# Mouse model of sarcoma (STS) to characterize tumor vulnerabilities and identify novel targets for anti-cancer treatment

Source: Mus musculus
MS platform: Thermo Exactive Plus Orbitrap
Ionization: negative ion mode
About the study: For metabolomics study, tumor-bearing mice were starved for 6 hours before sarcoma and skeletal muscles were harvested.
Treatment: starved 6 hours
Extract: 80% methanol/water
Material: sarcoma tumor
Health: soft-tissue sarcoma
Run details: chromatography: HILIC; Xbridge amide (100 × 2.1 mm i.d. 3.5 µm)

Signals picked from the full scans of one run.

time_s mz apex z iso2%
400 818.595 6.9e5 1 14
406 130.087 4.4e7 1 -
406 117.019 4.9e6 1 1
406 131.090 2.9e6 1 1
406 212.090 4.9e5 1 -
406 226.996 4.0e5 1 -
411 282.084 5.6e5 1 -
412 151.061 7.7e5 1 1
414 175.025 1.6e7 1 1
414 115.004 5.3e5 1 -
419 134.047 5.4e5 1 -
423 258.075 5.5e5 1 33
424 222.098 8.3e5 1 1
425 245.043 7.4e5 1 2
427 148.044 3.8e6 1 4
427 135.030 8.1e5 1 -
428 217.003 2.9e6 1 1
428 201.025 2.9e6 1 14
428 141.017 1.4e6 1 -
429 167.021 3.0e6 1 1
429 133.014 8.7e5 - -
430 292.036 5.5e5 1 -
432 166.029 1.5e6 - -
433 291.044 6.3e5 - -
434 106.981 1.8e6 - -
435 999.115 1.9e6 - -
435 250.020 7.2e5 - -
436 124.007 9.9e8 1 5
436 249.022 1.0e8 1 9
436 499.051 4.0e7 1 18
436 125.010 2.2e7 - -
436 624.068 1.7e7 1 23
436 749.086 1.6e7 1 29
436 874.101 1.2e7 1 39
436 125.007 7.3e6 1 15
436 374.037 7.0e6 1 12
436 125.004 4.0e6 1 28
436 116.072 2.8e6 - -
436 936.606 2.0e6 2 -
436 106.981 2.0e6 - -
436 874.601 1.3e6 1 23
436 811.592 1.0e6 1 29
436 877.098 9.3e5 1 9
436 753.079 6.5e5 - -
436 503.041 4.8e5 - -
436 813.091 3.8e5 2 -
437 180.067 3.9e6 - -
438 123.961 8.1e5 - -
438 411.984 4.9e5 - -
438 521.034 3.8e5 - -
440 271.004 2.1e6 1 9
440 245.043 7.0e5 1 -
440 396.007 6.0e5 1 30
440 346.990 4.6e5 - -
440 331.013 4.4e5 - -
440 286.978 4.4e5 - -
441 116.072 1.3e7 - -
441 281.997 8.4e5 1 3
441 266.019 7.3e5 1 14
441 206.010 3.7e5 - -
442 452.138 6.7e5 - -
443 114.056 1.9e7 1 -
444 294.120 8.4e5 1 -
444 128.072 5.6e5 - -
445 181.072 2.6e6 1 1
447 195.051 3.8e6 - -
447 141.017 1.5e6 1 1
447 287.161 1.1e6 1 -
447 304.071 7.1e5 1 5
447 213.124 4.1e5 1 -
447 165.040 3.7e5 1 -
448 217.003 4.7e6 1 1
448 201.025 3.6e6 1 14
448 179.056 3.5e6 1 1
448 215.033 1.9e6 1 37
448 143.035 6.7e5 1 -
448 586.097 5.7e5 1 5
449 113.024 1.8e6 1 -
449 101.024 7.8e5 1 -
449 161.046 7.1e5 1 -
449 367.106 5.1e5 1 2
449 239.077 3.8e5 1 -
450 181.029 2.2e6 1 4
452 174.041 5.1e6 1 1
452 147.030 6.4e5 1 -
452 167.997 5.5e5 1 -
453 304.061 1.4e6 1 -
453 174.992 5.3e5 1 -
453 228.081 5.0e5 1 -
454 133.014 2.5e7 1 1
454 115.004 2.9e6 1 1
454 125.018 2.6e6 1 4
454 226.996 6.6e5 - -
454 308.099 4.1e5 1 -
455 303.084 1.6e6 1 -
455 286.060 7.5e5 1 -
455 285.073 6.6e5 1 -
456 346.056 9.3e7 1 2
456 558.065 8.8e6 1 4
456 195.051 5.6e6 1 2
456 693.122 2.8e6 - -
456 428.059 5.6e5 - -
456 471.071 5.2e5 - -
456 331.072 4.8e5 - -
456 475.097 4.7e5 - -
458 606.075 7.1e6 1 5
458 302.534 4.9e6 1 -
458 518.069 4.2e6 1 -
458 343.021 2.8e6 1 -
458 516.054 9.9e5 1 -
458 303.036 8.4e5 2 -
458 367.065 6.8e5 - -
458 305.028 4.1e5 - -
459 171.006 3.7e7 1 1
459 478.090 4.2e6 1 -
459 653.141 3.9e6 - -
459 168.991 2.9e6 1 10
459 341.005 2.1e6 1 4
459 476.075 1.9e6 1 -
459 324.094 1.6e6 1 -
459 239.034 1.0e6 - -
459 328.058 8.1e5 - -
459 318.060 7.6e5 - -
459 338.989 6.0e5 - -
459 670.093 5.8e5 - -
459 168.028 5.7e5 - -
459 244.014 4.0e5 - -
460 306.077 1.4e8 1 5
460 146.046 1.2e8 1 1
460 323.029 2.8e7 1 2
460 128.035 2.0e7 1 -
460 102.056 9.4e6 1 -
460 654.125 8.9e6 1 -
460 694.106 2.9e6 - -
460 272.089 1.8e6 1 -
460 495.042 1.5e6 - -
460 630.115 1.3e6 1 -
460 494.093 9.5e5 - -
460 613.163 7.2e5 - -
460 493.027 7.1e5 - -
460 108.012 7.0e5 - -
460 462.059 6.5e5 - -
460 288.066 6.3e5 1 -
460 130.051 6.2e5 - -
460 566.124 4.6e5 - -
460 147.043 4.6e5 - -
461 695.090 1.2e7 1 6
461 519.053 3.3e6 1 -
461 154.975 2.3e6 1 -
461 671.077 1.7e6 1 -
461 313.044 1.4e6 - -
461 244.023 1.3e6 - -
461 517.037 1.1e6 1 -
461 135.030 7.2e5 - -
461 369.022 6.1e5 - -
461 503.022 4.9e5 - -
461 472.054 4.4e5 - -
462 347.040 2.3e8 1 2
462 445.017 4.8e7 1 3
462 421.006 3.9e6 1 -
462 565.049 3.8e6 1 -
462 173.016 3.4e6 - -
462 444.033 3.0e6 - -
462 404.054 2.9e6 1 -
462 267.073 2.2e6 1 -
462 184.986 2.1e6 - -
462 268.983 1.3e6 - -
462 138.980 1.2e6 - -
462 577.060 8.1e5 - -
462 282.021 7.7e5 2 -
462 211.001 4.1e5 - -
462 266.967 3.8e5 - -
462 466.999 3.8e5 - -
463 229.012 6.6e6 1 2
463 354.061 4.0e6 1 -
463 130.051 3.5e6 1 -
463 478.109 2.1e6 1 -
463 674.067 2.0e6 - -
463 576.087 1.4e6 - -
463 542.993 1.3e6 - -
463 326.989 1.1e6 - -
463 805.137 7.1e5 - -
463 194.937 7.1e5 - -
463 903.114 5.0e5 - -
464 132.030 2.1e7 1 1
464 292.923 9.1e6 - -
464 423.993 4.9e6 1 3
464 160.062 1.9e6 1 -
464 653.041 1.8e6 1 -
464 521.969 1.5e6 - -
464 257.007 1.4e6 1 -
464 243.028 1.0e6 - -
464 784.113 9.2e5 - -
464 300.049 7.0e5 1 -
464 216.928 6.4e5 - -
464 609.179 5.8e5 - -
464 707.159 5.7e5 1 -
464 838.231 5.3e5 - -
464 230.007 5.0e5 - -
464 740.251 5.0e5 1 -
464 936.206 4.9e5 - -
464 390.900 4.8e5 - -
464 314.906 3.7e5 - -
466 194.946 4.8e7 1 2
466 176.936 4.0e7 - -
466 228.039 1.3e7 1 1
466 457.086 8.2e6 1 3
466 359.109 5.9e6 1 -
466 555.064 5.5e6 1 4
466 158.925 5.1e6 - -
466 621.250 4.1e6 1 4
466 490.178 3.5e6 1 -
466 326.016 3.3e6 1 -
466 588.156 2.9e6 1 -
466 719.228 1.6e6 1 -
466 850.300 1.5e6 1 -
466 338.067 1.3e6 1 -
466 686.136 1.3e6 1 -
466 817.205 1.2e6 1 -
466 948.277 1.1e6 1 -
466 420.022 1.1e6 - -
466 258.039 1.0e6 - -
466 883.392 9.7e5 1 -
466 915.183 7.6e5 1 -
466 981.369 7.3e5 - -
466 247.057 6.5e5 - -
466 273.038 6.0e5 - -
466 178.940 5.6e5 - -
466 304.061 4.9e5 - -
466 231.099 4.4e5 - -
467 130.062 2.6e7 1 -
467 321.088 5.3e6 1 4
467 322.045 4.3e6 1 2
467 362.051 4.1e6 1 1
467 261.132 3.1e6 1 -
467 112.052 2.9e6 1 -
467 357.104 2.1e6 1 -
467 233.078 1.8e6 1 -
467 752.322 1.5e6 1 -
467 392.201 1.1e6 - -
467 289.033 9.6e5 - -
467 654.342 6.0e5 - -
467 523.270 5.3e5 - -
467 353.078 5.1e5 - -
467 320.056 4.3e5 - -
468 426.022 6.2e6 1 5
468 793.176 2.8e6 1 9
468 390.092 2.6e6 1 2
468 760.084 2.5e6 1 7
468 521.161 2.0e6 1 4
468 258.075 2.0e6 1 -
468 291.168 2.0e6 - -
468 619.141 1.4e6 1 -
468 356.052 1.0e6 - -
468 488.069 7.9e5 - -
468 924.245 7.7e5 1 -
468 250.021 7.2e5 - -
468 283.114 5.6e5 - -
468 274.105 4.8e5 - -
468 217.083 4.2e5 - -
468 389.145 3.9e5 - -
468 229.083 3.8e5 - -
469 662.104 3.2e6 1 5
469 540.053 2.2e6 1 4
469 220.119 1.6e6 1 -
469 146.082 1.2e6 - -
469 717.119 7.2e5 1 -
469 586.047 5.3e5 1 -
469 173.093 4.0e5 - -
470 259.022 1.9e8 1 2
470 357.000 2.1e7 1 3
470 199.001 3.6e6 1 1
470 607.070 1.3e6 1 5
470 420.128 9.1e5 1 -
470 518.104 8.2e5 1 -
470 454.976 7.8e5 1 -
470 650.124 5.1e5 - -
470 241.012 5.1e5 - -
470 922.136 4.8e5 1 -
471 519.052 2.0e7 1 4
471 118.051 6.7e6 1 1
471 445.053 2.3e6 1 -
471 333.060 1.5e6 1 -
471 402.995 1.3e6 1 -
471 378.982 7.0e5 1 -
471 203.067 6.4e5 - -
471 431.036 5.0e5 - -
471 442.017 4.3e5 - -
471 338.989 4.3e5 - -
471 487.100 4.1e5 - -
471 216.028 4.1e5 - -
471 429.021 4.0e5 - -
471 356.037 3.9e5 - -
471 223.001 3.8e5 - -
471 235.130 3.7e5 - -
472 337.083 6.9e6 1 5
472 305.069 4.1e6 2 -
472 611.147 3.2e6 1 11
472 597.113 6.0e5 - -
472 174.947 5.5e5 - -
474 191.020 2.3e7 1 1
474 111.009 2.4e6 1 -
474 189.052 1.1e6 - -
474 141.017 7.5e5 - -
475 128.035 2.5e6 1 2
475 222.135 8.6e5 1 -
475 287.161 4.3e5 1 -
476 331.128 1.8e6 1 -
476 516.125 1.2e6 1 5
476 341.109 8.1e5 1 -
476 375.154 5.4e5 1 -
476 346.119 4.8e5 1 -
477 145.062 1.3e8 1 1
477 316.117 2.5e7 1 2
477 402.165 1.7e7 1 2
477 242.080 1.5e7 1 1
477 127.051 1.4e7 1 1
477 354.073 9.3e6 1 2
477 128.035 7.6e6 1 1
477 146.065 7.5e6 1 1
477 243.039 2.9e6 1 1
477 313.113 1.3e6 1 -
477 125.036 1.1e6 1 -
477 146.059 9.5e5 1 -
477 265.021 8.4e5 1 -
477 318.096 7.3e5 1 -
477 227.065 6.7e5 1 -
477 659.269 6.6e5 - -
477 452.050 5.4e5 1 -
477 387.165 5.1e5 1 -
477 394.231 4.9e5 1 -
477 107.025 4.5e5 - -
477 256.096 4.5e5 - -
477 302.101 4.4e5 1 -
477 573.220 3.9e5 - -
477 611.177 3.7e5 1 -
478 167.044 4.3e5 1 -
478 197.022 4.0e5 - -
479 361.138 1.7e6 1 -
479 397.115 1.2e6 1 3
481 471.151 1.0e6 1 -
481 113.036 7.0e5 - -
481 286.081 4.8e5 - -
482 214.048 4.2e7 1 1
482 140.012 8.6e6 - -
482 131.046 3.7e6 1 -
482 312.026 1.1e6 - -
482 237.989 7.0e5 - -
483 104.035 3.9e6 1 1
483 315.108 3.7e5 - -
484 131.082 1.0e7 - -
484 174.088 5.8e6 1 1
484 425.081 1.6e6 1 -
484 272.065 7.7e5 1 -
485 343.125 4.1e5 1 -
487 113.036 4.8e5 - -
488 161.046 6.5e5 - -
492 179.056 8.0e7 1 1
492 239.077 3.0e7 1 2
492 161.046 6.9e6 1 1
492 277.033 3.5e6 1 2
492 216.099 1.9e6 1 -
492 359.120 1.5e6 1 -
492 125.024 9.6e5 - -
492 261.059 9.0e5 1 -
492 146.046 6.8e5 - -
492 320.075 6.1e5 1 5
492 225.062 5.8e5 1 -
492 132.030 5.6e5 1 -
492 111.009 5.5e5 - -
492 367.106 4.9e5 - -
492 141.019 4.9e5 1 -
492 184.985 4.5e5 - -
492 201.038 4.2e5 1 -
493 154.062 5.0e6 1 1
493 280.036 6.7e5 1 3
494 297.157 5.8e5 1 -
494 264.109 5.1e5 1 -
495 168.043 4.2e6 1 1
495 242.080 4.2e6 1 1
495 268.086 5.0e5 1 4
497 307.115 8.6e5 1 2
497 182.059 4.2e5 1 -
497 174.993 3.8e5 1 -
501 247.081 1.4e6 1 -
501 345.058 4.8e5 - -
501 408.166 4.3e5 1 -
503 225.099 2.1e8 1 1
503 451.206 6.2e6 1 3
503 226.097 3.0e6 - -
503 181.109 1.7e6 1 -
503 323.076 1.7e6 1 -
503 307.103 1.0e6 1 -
503 110.072 1.0e6 1 -
503 473.188 1.0e6 1 -
504 465.222 7.1e6 1 4
504 487.203 1.5e6 1 2
505 239.115 2.6e8 1 1
505 479.237 1.8e7 1 4
505 337.092 4.3e6 1 2
